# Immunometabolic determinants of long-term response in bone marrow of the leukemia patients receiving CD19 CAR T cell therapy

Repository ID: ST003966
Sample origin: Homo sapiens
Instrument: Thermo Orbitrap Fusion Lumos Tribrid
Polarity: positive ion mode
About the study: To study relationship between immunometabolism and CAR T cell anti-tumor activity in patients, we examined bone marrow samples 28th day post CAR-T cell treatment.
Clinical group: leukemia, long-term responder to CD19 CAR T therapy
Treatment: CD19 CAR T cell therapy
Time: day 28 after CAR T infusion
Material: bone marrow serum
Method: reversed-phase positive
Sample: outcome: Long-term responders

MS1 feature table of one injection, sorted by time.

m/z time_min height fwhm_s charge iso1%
962.833 7.95 1.9e6 2 - -
1161.570 7.95 1.4e6 3 - -
1094.682 7.95 1.4e6 3 - -
1091.698 7.95 1.3e6 3 - -
123.080 7.95 1.1e6 8 - -
271.173 7.95 1.1e6 7 - -
1083.189 7.96 3.9e6 3 - -
1083.064 7.96 3.4e6 3 - -
1082.811 7.96 2.9e6 4 2 92
1083.439 7.96 2.4e6 2 - -
1237.499 7.96 2.1e6 3 - -
1253.921 7.96 2.0e6 3 - -
1163.695 7.96 2.0e6 5 - -
962.612 7.96 2.0e6 2 - -
1237.930 7.96 2.0e6 3 - -
1321.075 7.96 1.8e6 3 - -
1210.948 7.96 1.6e6 4 - -
1211.075 7.96 1.4e6 3 - -
1082.687 7.96 1.4e6 3 - -
1159.198 7.96 1.1e6 4 - -
125.986 7.96 9.6e5 7 - -
1028.173 7.97 5.5e6 3 - -
1322.077 7.97 5.4e6 3 - -
1082.937 7.97 4.2e6 3 - -
1028.507 7.97 3.6e6 3 - -
1140.562 7.97 3.5e6 5 - -
1146.575 7.97 2.7e6 3 - -
1028.617 7.97 2.5e6 3 - -
1303.356 7.97 2.3e6 3 - -
1156.068 7.97 2.3e6 4 - -
1141.191 7.97 2.0e6 4 - -
1163.443 7.97 1.9e6 3 2 88
962.722 7.97 1.9e6 3 - -
1146.699 7.97 1.9e6 5 - -
1213.588 7.97 1.8e6 4 - -
1163.569 7.97 1.8e6 5 - -
1386.956 7.97 1.6e6 2 - -
1146.950 7.97 1.5e6 2 - -
1253.776 7.97 1.5e6 3 - -
162.998 7.97 1.4e6 8 - -
1105.313 7.97 1.3e6 2 - -
1146.826 7.97 1.2e6 3 - -
167.977 7.97 7.9e5 6 - -
1130.445 7.97 7.6e5 3 - -
1140.687 7.97 4.3e6 3 - -
480.187 7.97 3.9e6 3 - -
1321.220 7.97 3.5e6 3 1 108
1140.438 7.97 3.1e6 4 2 74
393.155 7.97 2.3e6 4 - -
263.128 7.97 1.9e6 5 - -
1140.192 7.97 1.7e6 2 - -
1303.499 7.97 1.7e6 5 - -
1213.711 7.97 1.6e6 3 - -
281.138 7.97 1.4e6 5 - -
1067.056 7.97 1.4e6 2 - -
1176.702 7.97 1.2e6 6 - -
516.374 7.97 8.2e5 4 - -
501.135 7.97 7.3e5 3 - -
1140.311 7.98 2.7e6 4 2 102
1141.063 7.98 2.0e6 5 - -
1303.213 7.98 1.8e6 4 - -
112.018 7.98 7.7e5 6 - -
239.049 7.99 1.9e6 2 - -
299.139 8.01 4.9e6 2 - -
403.139 8.01 2.2e6 3 - -
930.360 8.01 1.6e6 4 - -
169.977 8.01 1.2e6 7 - -
195.123 8.01 1.2e6 8 - -
139.988 8.01 1.2e6 8 - -
510.082 8.01 1.2e6 4 - -
604.427 8.01 1.1e6 3 - -
935.314 8.01 1.1e6 3 - -
268.576 8.01 1.1e6 3 - -
100.510 8.01 9.6e5 6 - -
560.401 8.01 8.8e5 3 - -
100.011 8.01 8.7e5 4 - -
145.035 8.01 8.4e5 7 - -
254.060 8.01 7.1e5 3 - -
315.134 8.02 1.5e6 3 - -
1243.710 8.05 4.5e6 2 - -
1160.066 8.06 5.0e6 2 - -
1086.871 8.06 5.0e6 5 - -
1020.702 8.06 4.9e6 3 - -
966.836 8.06 4.3e6 3 - -
1162.330 8.06 3.8e6 3 - -
1245.139 8.06 3.8e6 3 - -
1253.927 8.06 2.8e6 5 - -
959.220 8.06 2.5e6 3 - -
1438.658 8.06 2.2e6 5 - -
1022.996 8.07 5.5e6 4 - -
1151.462 8.07 5.3e6 3 - -
1162.130 8.07 4.8e6 5 - -
1023.766 8.07 4.8e6 3 - -
1023.706 8.07 4.1e6 5 - -
966.889 8.07 4.0e6 5 - -
966.778 8.07 3.9e6 3 - -
1253.854 8.07 3.8e6 4 - -
1245.353 8.07 3.5e6 5 - -
1087.748 8.07 3.2e6 3 - -
1170.335 8.07 2.9e6 4 - -
1086.746 8.07 2.6e6 5 - -
1225.989 8.07 2.3e6 5 - -
1078.806 8.07 2.3e6 5 - -
1088.624 8.07 2.2e6 6 - -
1438.572 8.08 5.3e6 2 - -
1023.646 8.08 5.2e6 3 - -
1327.915 8.08 5.1e6 3 - -
1078.931 8.08 4.9e6 3 2 120
1159.261 8.08 4.9e6 4 - -
1079.496 8.08 4.6e6 5 - -
1233.349 8.08 4.6e6 3 - -
966.277 8.08 4.4e6 3 3 201
1438.737 8.08 4.4e6 2 - -
959.331 8.08 4.4e6 4 - -
1448.822 8.08 4.2e6 2 3 185
1337.606 8.08 4.1e6 6 - -
1337.994 8.08 4.0e6 4 - -
1150.859 8.08 3.9e6 5 3 187
1170.199 8.08 3.3e6 3 - -
1084.365 8.08 3.3e6 3 - -
1438.322 8.08 3.0e6 5 2 158
1079.556 8.08 3.0e6 5 - -
1159.127 8.08 2.9e6 6 1 102
1338.303 8.08 2.8e6 3 - -
1158.465 8.08 2.3e6 6 - -
1245.210 8.08 2.3e6 3 - -
1162.262 8.08 2.3e6 6 - -
1084.807 8.08 1.6e6 5 - -
1449.578 8.09 5.6e6 5 - -
966.332 8.09 5.5e6 3 - -
915.737 8.09 5.3e6 4 - -
1162.197 8.09 5.0e6 5 - -
1078.870 8.09 4.1e6 3 - -
1089.809 8.09 3.9e6 3 - -
1244.927 8.09 2.3e6 5 - -
1159.193 8.10 2.9e6 7 - -
915.472 8.11 2.3e6 7 - -
190.993 8.11 2.0e6 19 - -
1048.825 8.11 1.9e6 5 - -
1048.885 8.12 3.9e6 3 - -
1114.438 8.12 3.8e6 2 - -
1151.330 8.12 3.6e6 7 - -
1048.767 8.12 3.5e6 3 - -
1114.250 8.12 3.4e6 2 - -
1438.908 8.12 2.9e6 4 - -
1180.130 8.12 2.8e6 3 - -
1273.429 8.12 2.4e6 5 - -
1273.573 8.12 2.4e6 6 - -
1114.564 8.12 2.3e6 7 - -
1106.308 8.12 1.3e6 7 - -
1088.498 8.12 1.3e6 4 - -
1485.416 8.12 1.1e6 4 - -
1188.668 8.13 4.2e6 3 - -
1188.733 8.13 3.8e6 4 - -
1048.944 8.13 3.1e6 3 - -
1188.532 8.13 2.6e6 4 3 137
1273.500 8.13 2.5e6 3 - -
1273.644 8.13 2.4e6 3 - -
1114.689 8.13 2.0e6 4 - -
1273.785 8.13 1.8e6 5 - -
195.138 8.13 1.5e6 3 - -
1188.936 8.14 2.6e6 4 - -
1179.932 8.14 2.5e6 3 - -
1106.562 8.14 1.6e6 4 - -
1161.065 8.14 1.1e6 3 - -
1188.468 8.15 2.7e6 5 3 135
1114.315 8.15 2.6e6 5 - -
1188.600 8.15 3.6e6 4 - -
666.385 8.15 3.3e6 2 - -
1371.386 8.15 1.7e6 6 - -
139.075 8.16 4.3e6 5 - -
1236.849 8.16 8.2e5 3 - -
1188.397 8.17 3.2e6 3 - -
1114.503 8.17 1.9e6 5 - -
915.683 8.17 1.1e6 4 - -
1089.624 8.17 9.5e5 7 - -
1079.559 8.18 9.9e5 4 - -
158.003 8.18 7.6e5 15 - -
959.440 8.19 1.1e6 4 - -
1170.602 8.19 1.0e6 4 - -
334.186 8.19 9.2e5 5 - -
1337.530 8.19 8.9e5 6 - -
1448.905 8.19 8.8e5 5 - -
145.035 8.19 8.6e5 41 - -
1151.463 8.19 7.6e5 5 - -
1241.490 8.19 7.1e5 6 - -
244.191 8.20 3.9e6 2 - -
162.998 8.20 1.2e6 31 - -
139.982 8.20 1.0e6 27 - -
1162.265 8.20 8.2e5 4 - -
1087.559 8.21 1.4e6 4 - -
1150.859 8.21 1.2e6 6 - -
1079.429 8.23 9.0e5 4 - -
128.951 8.24 1.1e6 57 - -
414.301 8.25 3.1e6 3 1 32
668.401 8.25 1.6e6 3 - -
643.380 8.25 1.4e6 3 - -
626.354 8.25 1.3e6 3 - -
1150.925 8.25 8.2e5 12 - -
1048.763 8.25 8.1e5 5 - -
